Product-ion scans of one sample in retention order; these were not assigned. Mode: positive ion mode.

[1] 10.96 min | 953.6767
-----
121.060   0.052
123.040   0.117
179.061   0.042
195.099   0.063
197.113   0.036
223.096   0.038
251.127   0.050
255.120   0.057
269.135   0.033
307.192   0.033
323.143   0.039
383.173   0.038
391.314   0.035
443.229   0.040
483.234   0.036
517.268   0.039
953.676   1.000
-----

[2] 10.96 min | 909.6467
-----
123.039   0.094
133.082   0.046
137.056   0.051
181.081   0.047
193.081   0.035
197.079   0.049
211.093   0.046
223.092   0.042
237.108   0.040
254.108   0.032
255.119   0.036
267.119   0.060
269.132   0.050
283.116   0.038
377.187   0.033
479.238   0.033
537.327   0.040
909.646   1.000
-----

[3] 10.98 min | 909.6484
-----
123.039   0.081
137.052   0.036
139.069   0.030
184.067   0.034
193.080   0.052
196.073   0.046
197.077   0.050
237.115   0.037
237.148   0.024
239.125   0.027
267.119   0.034
293.136   0.034
293.180   0.024
341.156   0.032
403.190   0.034
451.229   0.024
907.350   0.031
909.652   1.000
-----

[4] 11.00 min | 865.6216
-----
123.034   0.060
137.052   0.047
165.051   0.020
181.081   0.029
195.095   0.022
237.107   0.055
237.147   0.020
239.119   0.022
265.139   0.020
271.112   0.020
281.141   0.022
313.160   0.021
369.188   0.023
381.181   0.023
435.221   0.026
499.256   0.020
603.532   0.021
865.623   1.000
-----

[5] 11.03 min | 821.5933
-----
123.039   0.028
137.054   0.029
139.071   0.026
181.082   0.034
184.071   0.182
185.075   0.022
193.082   0.030
197.076   0.036
223.094   0.033
237.108   0.033
255.119   0.042
267.122   0.029
369.196   0.026
385.180   0.021
399.198   0.021
407.203   0.020
463.235   0.020
821.597   1.000
-----

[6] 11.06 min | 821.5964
-----
123.038   0.235
137.055   0.095
184.072   0.524
193.086   0.081
195.102   0.077
197.078   0.118
211.095   0.114
237.109   0.099
255.118   0.073
269.133   0.061
271.114   0.066
309.128   0.080
325.160   0.072
329.157   0.065
353.152   0.060
407.203   0.064
423.192   0.075
821.595   1.000
-----

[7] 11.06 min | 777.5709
-----
123.037   0.089
137.053   0.043
181.081   0.079
184.071   0.215
193.080   0.044
195.098   0.038
197.079   0.053
209.074   0.037
223.091   0.031
251.126   0.041
253.101   0.030
255.121   0.073
267.124   0.035
293.140   0.038
385.181   0.047
387.199   0.053
393.190   0.037
777.571   1.000
-----

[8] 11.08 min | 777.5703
-----
123.038   0.179
137.053   0.068
181.080   0.054
184.072   0.416
195.099   0.067
197.078   0.062
223.092   0.086
251.123   0.063
252.127   0.042
255.120   0.114
303.123   0.046
309.128   0.052
309.170   0.052
365.190   0.045
385.185   0.081
393.186   0.044
605.574   0.046
777.568   1.000
-----

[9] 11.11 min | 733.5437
-----
123.038   0.088
137.051   0.030
181.080   0.057
184.072   0.179
193.085   0.032
209.080   0.040
223.094   0.063
239.085   0.045
255.121   0.033
265.149   0.035
327.143   0.031
329.160   0.048
345.151   0.029
369.192   0.038
375.248   0.030
387.206   0.043
415.206   0.031
733.543   1.000
-----

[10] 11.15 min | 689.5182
-----
123.038   0.303
179.067   0.100
181.081   0.163
193.086   0.111
195.099   0.142
221.115   0.078
251.122   0.139
253.101   0.110
255.119   0.163
271.118   0.076
311.147   0.121
327.135   0.076
329.156   0.122
341.159   0.079
369.187   0.089
385.178   0.090
403.201   0.080
689.515   1.000
-----

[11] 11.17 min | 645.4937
-----
123.038   0.210
137.054   0.175
181.083   0.146
183.059   0.083
193.081   0.088
195.098   0.083
209.078   0.103
211.092   0.089
237.110   0.064
239.124   0.078
255.122   0.089
307.154   0.091
313.163   0.063
329.154   0.078
341.157   0.099
343.168   0.116
643.490   0.084
645.493   1.000
-----

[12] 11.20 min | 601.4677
-----
123.037   0.157
137.056   0.081
179.063   0.038
181.080   0.071
183.062   0.045
195.095   0.038
197.078   0.040
209.080   0.057
223.094   0.050
253.106   0.038
283.111   0.042
295.152   0.049
311.148   0.052
313.160   0.081
329.161   0.076
341.152   0.041
599.466   0.056
601.468   1.000
-----

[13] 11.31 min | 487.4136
-----
121.059   0.043
123.038   0.074
123.079   0.027
137.052   0.035
179.070   0.035
181.081   0.030
183.061   0.052
209.076   0.047
265.102   0.028
277.193   0.024
355.170   0.025
485.324   0.025
485.398   0.072
487.412   1.000
-----

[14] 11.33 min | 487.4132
-----
95.080   0.058
97.059   0.044
123.040   0.153
137.055   0.067
179.099   0.041
181.079   0.082
193.081   0.048
197.078   0.078
209.078   0.055
223.092   0.061
239.113   0.045
255.116   0.059
271.113   0.045
279.152   0.074
281.134   0.055
283.114   0.052
485.394   0.106
487.414   1.000
-----

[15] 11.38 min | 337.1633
-----
107.043   0.253
111.041   0.298
121.060   0.355
155.066   0.298
193.083   0.626
205.083   0.267
223.132   0.258
249.110   0.298
275.121   0.311
277.142   0.307
317.142   0.280
335.152   0.755
335.219   0.547
337.163   1.000
-----

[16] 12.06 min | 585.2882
-----
121.058   0.359
123.038   1.000
137.055   0.681
179.063   0.429
181.082   0.699
183.061   0.352
193.082   0.436
209.080   0.380
211.091   0.284
237.111   0.333
251.127   0.317
253.106   0.336
255.112   0.312
267.120   0.284
281.102   0.471
293.140   0.312
297.132   0.277
329.158   0.599
-----

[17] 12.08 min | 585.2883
-----
121.061   0.384
123.039   1.000
137.056   0.346
139.035   0.318
181.080   0.338
183.063   0.271
193.082   0.306
195.096   0.338
197.080   0.408
209.080   0.469
237.109   0.414
255.116   0.479
281.132   0.263
313.159   0.421
325.168   0.323
329.160   0.506
339.179   0.336
341.160   0.288
-----

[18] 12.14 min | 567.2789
-----
123.039   0.509
181.084   0.217
197.079   0.178
209.077   0.233
223.094   0.199
253.103   0.190
267.122   0.174
279.121   0.158
281.295   0.161
282.280   0.798
283.280   0.165
299.305   0.180
307.153   0.149
309.168   0.178
310.312   1.000
311.317   0.204
325.160   0.163
327.337   0.228
-----

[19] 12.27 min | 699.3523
-----
123.038   1.000
137.055   0.988
181.082   0.452
193.083   0.499
195.098   0.370
197.078   0.491
209.073   0.684
223.093   0.289
237.109   0.348
253.102   0.355
255.122   0.588
267.123   0.403
279.122   0.306
305.136   0.291
329.159   0.333
369.184   0.331
399.204   0.296
697.560   0.289
-----

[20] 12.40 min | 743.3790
-----
121.059   0.176
123.038   1.000
137.054   0.674
179.065   0.245
181.082   0.381
183.060   0.296
193.082   0.323
195.097   0.345
197.078   0.239
207.096   0.223
209.076   0.274
223.093   0.374
237.108   0.377
251.124   0.183
253.104   0.208
255.120   0.574
267.119   0.268
329.156   0.196
-----

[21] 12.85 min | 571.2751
-----
121.059   0.311
123.039   1.000
137.054   0.503
165.053   0.231
179.061   0.233
181.081   0.371
193.085   0.290
197.080   0.298
209.078   0.392
211.092   0.244
237.108   0.260
251.085   0.226
251.127   0.316
253.100   0.241
255.119   0.401
267.120   0.441
269.135   0.305
329.158   0.332
-----

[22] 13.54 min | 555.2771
-----
121.058   0.223
123.038   1.000
137.053   0.403
179.065   0.199
181.079   0.310
183.063   0.211
193.081   0.255
195.097   0.217
207.097   0.200
221.114   0.228
223.093   0.269
237.106   0.223
251.124   0.184
253.103   0.290
253.139   0.194
267.120   0.214
269.137   0.180
295.153   0.202
-----

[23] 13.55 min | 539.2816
-----
123.038   0.149
165.086   0.046
181.083   0.072
209.076   0.048
221.118   0.046
237.110   0.075
253.143   0.049
267.124   0.055
279.124   0.075
279.157   0.047
281.294   0.110
282.279   1.000
283.281   0.223
293.135   0.066
295.120   0.062
295.154   0.083
299.305   0.145
539.279   0.050
-----

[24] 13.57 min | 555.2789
-----
123.039   0.786
137.056   0.700
181.080   1.000
183.060   0.290
193.084   0.456
195.096   0.650
197.078   0.451
221.114   0.273
223.095   0.407
237.109   0.340
251.124   0.502
255.122   0.259
267.123   0.350
293.136   0.421
295.112   0.364
309.172   0.340
313.163   0.290
325.161   0.350
-----

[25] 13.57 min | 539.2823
-----
123.039   0.106
137.052   0.033
177.087   0.033
181.082   0.055
195.099   0.025
209.077   0.031
237.109   0.047
237.143   0.031
251.122   0.030
279.154   0.026
281.295   0.123
282.280   1.000
283.282   0.204
284.287   0.032
293.133   0.026
295.154   0.045
299.306   0.181
351.179   0.029
-----

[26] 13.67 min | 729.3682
-----
121.059   0.080
123.038   0.216
165.052   0.084
181.079   0.137
193.082   0.080
197.076   0.093
209.076   0.111
221.115   0.119
251.121   0.088
255.123   0.132
307.150   0.083
329.157   0.114
341.164   0.075
369.181   0.107
685.436   1.000
686.438   0.355
687.443   0.117
727.611   0.108
-----

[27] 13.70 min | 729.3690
-----
237.109   0.020
685.437   1.000
686.441   0.581
687.444   0.125
688.451   0.022
-----

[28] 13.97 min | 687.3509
-----
123.038   0.290
137.052   0.189
179.064   0.103
181.081   0.197
183.062   0.135
195.098   0.149
209.076   0.185
211.093   0.107
237.110   0.142
255.121   0.178
267.124   0.109
295.150   0.107
311.146   0.127
329.157   0.213
343.167   0.100
369.190   0.122
385.183   0.115
685.437   1.000
-----

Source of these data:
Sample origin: Homo sapiens
Instrument: maXis
This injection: a blank or control run
Method: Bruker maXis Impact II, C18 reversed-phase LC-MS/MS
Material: sputum
Extract: ethyl acetate and methanol
Clinical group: cystic fibrosis
Data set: Longitudinal CF Sputum Samples
Keywords: Cystic Fibrosis
